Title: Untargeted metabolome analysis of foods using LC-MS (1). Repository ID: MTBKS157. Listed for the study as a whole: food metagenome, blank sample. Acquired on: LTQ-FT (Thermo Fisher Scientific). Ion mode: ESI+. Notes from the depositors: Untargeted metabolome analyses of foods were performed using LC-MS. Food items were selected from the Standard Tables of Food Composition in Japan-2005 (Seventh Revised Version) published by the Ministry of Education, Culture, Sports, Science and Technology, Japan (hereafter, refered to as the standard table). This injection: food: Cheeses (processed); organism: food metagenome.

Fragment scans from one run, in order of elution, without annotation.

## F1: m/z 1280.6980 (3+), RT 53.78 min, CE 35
1996.521,999
1895.682,230
1952.270,87
1843.026,65
1979.476,45
1887.533,39
1984.919,38
1908.446,38
1970.089,34
1845.011,27
1106.638,26
1951.610,25
1899.503,24
1947.855,24
1856.245,22
1964.740,21

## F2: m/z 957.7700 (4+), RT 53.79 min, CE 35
919.658,999
868.331,803
923.373,550
1936.936,260
869.214,227
1983.549,224
1057.686,213
1907.402,211
1032.601,202
1033.598,182
1384.913,167
1058.671,155
915.297,142
1735.898,134
1117.467,105
1974.675,104
1937.977,100
922.667,95

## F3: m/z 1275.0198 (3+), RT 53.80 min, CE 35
1384.127,999
1966.723,905
1384.919,898
1919.939,819
1057.540,773
1735.898,584
1058.559,554
1895.551,551
1375.187,497
1965.302,464
1225.917,411
1675.843,389
1734.825,344
1994.609,343
1948.286,326
1896.290,294
1666.492,290
1978.273,233

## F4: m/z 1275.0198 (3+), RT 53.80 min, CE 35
1982.584,999
1986.339,958
1938.414,836
1988.179,484
1908.499,306
1989.379,247
1384.120,232
1975.787,228
1675.997,220
1385.043,191
1057.572,177
1058.715,169
1937.295,160
1788.823,156
1962.707,141
1966.672,137
1927.774,124
1924.679,124

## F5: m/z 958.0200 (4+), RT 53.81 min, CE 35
919.914,999
923.408,833
868.323,773
869.098,470
1987.699,445
1981.240,332
1992.381,276
1868.022,262
1032.568,233
1058.481,226
1057.450,215
1961.664,209
1033.635,208
1384.472,203
1970.635,188
1385.251,154
915.467,139
1059.589,132

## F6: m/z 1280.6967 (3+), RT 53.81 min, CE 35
1988.763,999
1975.864,584
1945.201,581
1934.116,376
1948.585,367
1920.701,172
1909.498,134
1919.199,124
1977.630,102
1885.667,81
1989.640,77
1964.729,75
1982.710,64
1652.711,54
1968.828,48
1915.651,43
1995.464,30
1914.151,28

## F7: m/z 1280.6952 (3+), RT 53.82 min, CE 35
1969.127,999
1979.365,835
1987.536,741
1999.479,375
1991.497,268
1814.474,155
1965.634,142
1963.828,139
1941.665,131
1942.279,127
1106.796,124
1983.894,115
1854.749,100
1957.570,79
1944.886,75
1106.005,74
1974.872,65
1870.280,64

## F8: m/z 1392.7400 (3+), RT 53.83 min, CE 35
1954.825,999
1996.062,181
1928.604,108
1992.598,99
1964.260,88
1955.525,84
1974.827,73
1971.356,70
1990.615,55
1984.204,47
1994.638,38
1993.666,38
1949.357,30
1951.450,29
1980.475,25
1973.540,23
1929.394,22

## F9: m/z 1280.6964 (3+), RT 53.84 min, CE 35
1994.989,999
1962.215,435
1970.779,334
1990.403,121
1995.915,117
1997.111,116
1924.804,85
1942.470,75
1862.238,54
1983.382,39
1922.890,39
1994.256,38
1934.439,35
1907.934,35
1991.540,31
1106.830,26
1964.787,26
1867.226,22

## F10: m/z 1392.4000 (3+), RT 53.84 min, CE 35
1874.622,999
1972.799,994
1931.749,852
1999.383,653
1942.654,424
1989.308,391
1976.203,293
1970.623,266
1949.258,256
1965.567,250
1995.782,224
1873.491,135
1990.756,118
1988.592,103
1959.253,100
1948.513,77
1906.463,71
1926.111,59

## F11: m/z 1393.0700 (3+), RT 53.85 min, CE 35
1983.935,999
1959.210,712
1960.425,545
1972.659,262
1953.852,258
1902.028,189
1853.111,158
1985.568,155
1917.219,150
1994.325,99
1860.742,96
1957.812,95
1945.644,80
1931.270,75
1986.842,75
1982.173,75
1820.438,57
1995.360,54

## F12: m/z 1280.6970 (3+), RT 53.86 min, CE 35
1939.360,999
1853.526,868
1969.768,528
1958.675,512
1645.969,388
1971.265,285
1870.545,281
1987.244,231
1969.065,222
1989.242,220
1983.484,165
1908.072,151
1869.841,135
1935.823,119
1942.513,98
1920.229,85
1106.693,77
1944.816,73

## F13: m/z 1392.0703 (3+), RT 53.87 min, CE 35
1941.637,999
1996.978,618
1973.762,561
1960.698,416
1916.575,332
1965.181,284
1905.522,283
1974.943,281
1923.688,226
1899.423,224
1901.707,184
1970.693,176
1985.123,165
1949.455,157
1979.336,155
1912.362,139
1923.052,129
1885.712,129

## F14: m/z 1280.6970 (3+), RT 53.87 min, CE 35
1989.320,999
1984.187,92
1829.457,47
1789.183,46
1971.100,46
1106.674,40
1915.600,26
1956.694,26

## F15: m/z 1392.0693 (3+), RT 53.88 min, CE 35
1999.345,999
1964.860,301
1954.192,241
1998.338,170
1902.339,130
1891.639,115
1882.882,93
1917.717,92
1986.230,73
1961.070,69
1994.954,65
1976.821,65
1987.460,55
1933.511,52
1975.275,48
1936.405,26
1983.183,26
1826.905,23

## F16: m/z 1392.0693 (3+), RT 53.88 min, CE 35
1999.507,999
1969.825,567
1992.868,345
1998.086,226
1922.191,196
1806.511,130
1958.891,106
1996.642,81
1925.266,60
1966.418,46
1944.451,32
1951.359,31
1962.229,30
1930.175,27
1980.394,27
1960.867,27
1935.382,23
1908.747,23

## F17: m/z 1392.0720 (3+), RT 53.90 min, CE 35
1966.620,999
1990.773,820
1846.659,382
1952.774,299
1984.249,296
1976.130,180
1971.870,156
1882.462,147
1999.225,118
1862.144,115
1937.145,109
1941.082,95
1986.440,88
1931.386,84
1980.757,83
1996.190,67
1892.063,62
1755.874,60

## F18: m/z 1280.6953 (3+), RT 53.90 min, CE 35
1953.737,999
1991.852,265
1997.499,214
1996.404,196
1106.744,180
1988.238,154
1993.313,152
1986.995,135
1940.771,127
1909.934,117
1839.125,115
1943.681,109
1982.106,80
1105.946,75
1976.615,59
1753.511,57
1903.537,51
1963.451,41

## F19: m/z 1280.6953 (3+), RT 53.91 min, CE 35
1997.858,999
1870.116,424
1952.067,342
1106.740,323
1928.067,300
1955.026,285
1965.288,191
1981.748,129
1993.500,116
1978.538,114
1107.788,111
1105.750,98
1971.422,65
1980.147,58
1948.215,57
1879.833,50
1262.545,49
1974.362,47

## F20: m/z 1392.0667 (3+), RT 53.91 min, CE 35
1887.348,999
1993.039,368
1972.679,359
1901.256,300
1997.414,191
1853.733,190
1964.744,183
1847.045,146
1939.220,144
1998.963,139
1978.521,137
1916.031,112
1924.978,88
1993.944,84
1988.777,76
1837.414,75
1923.726,57
1913.709,56

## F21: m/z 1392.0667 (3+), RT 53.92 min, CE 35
1951.151,999
1906.739,988
1991.991,612
1991.166,610
1919.158,447
1989.795,307
1795.195,205
1954.608,172
1894.990,154
1848.087,126
1972.727,116
1943.404,108
1997.985,106
1952.012,102
1947.000,69
1867.262,68
1993.885,68
1348.627,63

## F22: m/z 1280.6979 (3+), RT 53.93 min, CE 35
1106.772,999
1998.212,710
1972.601,458
1992.769,439
1106.025,317
1899.098,311
1808.246,262
1989.693,256
1993.539,250
1932.938,242
1991.352,241
1960.328,232
1912.624,195
1994.605,182
1968.540,149
1904.508,143
1970.968,126
1996.780,120

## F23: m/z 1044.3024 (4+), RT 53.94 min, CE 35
1919.467,999
1967.630,500
1988.354,476
1978.001,327
1924.608,318
1996.243,282
1998.706,255
1879.271,238
1983.138,187
1954.874,156
1957.637,156
1874.843,107
1634.663,85
1775.438,83
1871.421,75
757.652,70
1921.201,70
1269.750,64

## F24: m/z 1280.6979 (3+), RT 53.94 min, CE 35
1944.779,999
1956.920,608
1981.741,391
1107.836,191
1957.846,156
1903.862,154
1976.573,143
1977.570,129
1965.811,86
1818.252,65
1864.760,63
1891.454,63
1848.250,62
1106.868,53
1678.852,49
1893.985,45
1989.501,45
1984.566,40

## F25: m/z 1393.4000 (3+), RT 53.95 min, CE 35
1975.990,999
1885.808,363
1995.337,317
1953.598,173
1931.240,163
1994.620,149
1898.603,116
1998.288,111
1996.296,88
1958.019,84
1819.732,72
1846.939,60
1990.818,59
1942.514,58
1966.066,54
1962.630,50
1816.705,49
1988.471,43

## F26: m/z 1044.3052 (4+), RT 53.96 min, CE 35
1998.843,999
1975.839,791
1888.694,488
1974.948,449
1979.452,247
1950.881,235
1986.386,181
1994.123,167
1964.539,144
1954.304,85
1991.425,63
1854.858,57
1861.316,51
1984.038,44
1950.080,44
1848.356,43
1824.230,42
1922.557,40

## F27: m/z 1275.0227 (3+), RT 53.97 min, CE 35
1911.457,999
1997.529,482
1992.337,293
1942.591,184
1834.146,141
1916.029,98
1998.972,90
1857.854,77
1960.103,74
1799.202,58
1936.966,57
1877.631,48
1973.733,36
1986.246,36
1995.238,33
1889.044,31
1999.802,27
1905.108,27

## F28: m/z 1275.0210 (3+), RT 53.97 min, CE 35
1978.650,999
1945.597,918
1951.243,906
1997.555,715
1969.157,670
1981.089,470
1977.823,376
1970.112,374
1963.763,307
1995.636,272
1983.705,203
1943.811,199
1757.916,189
1900.553,180
1988.770,175
1880.842,145
1988.057,144
1965.857,143

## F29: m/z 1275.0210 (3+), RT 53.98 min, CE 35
1980.866,999
1978.931,859
1969.535,468
1915.184,402
1976.824,206
1384.345,195
1057.531,105
1971.442,89
1907.891,82
1968.588,69
1996.112,69
1987.532,59
1982.374,54
1984.684,52
1953.830,48
1383.570,45
1975.166,45
1374.876,39

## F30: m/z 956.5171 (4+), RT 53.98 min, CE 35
1946.052,999
1983.256,882
1969.912,632
1975.841,282
1933.314,214
1935.932,158
1984.226,137
1956.682,94
1971.454,93
1962.440,91
1938.237,86
1960.041,81
1893.048,68
1974.517,68
1982.223,57
1909.532,55
1953.770,55
1895.753,51
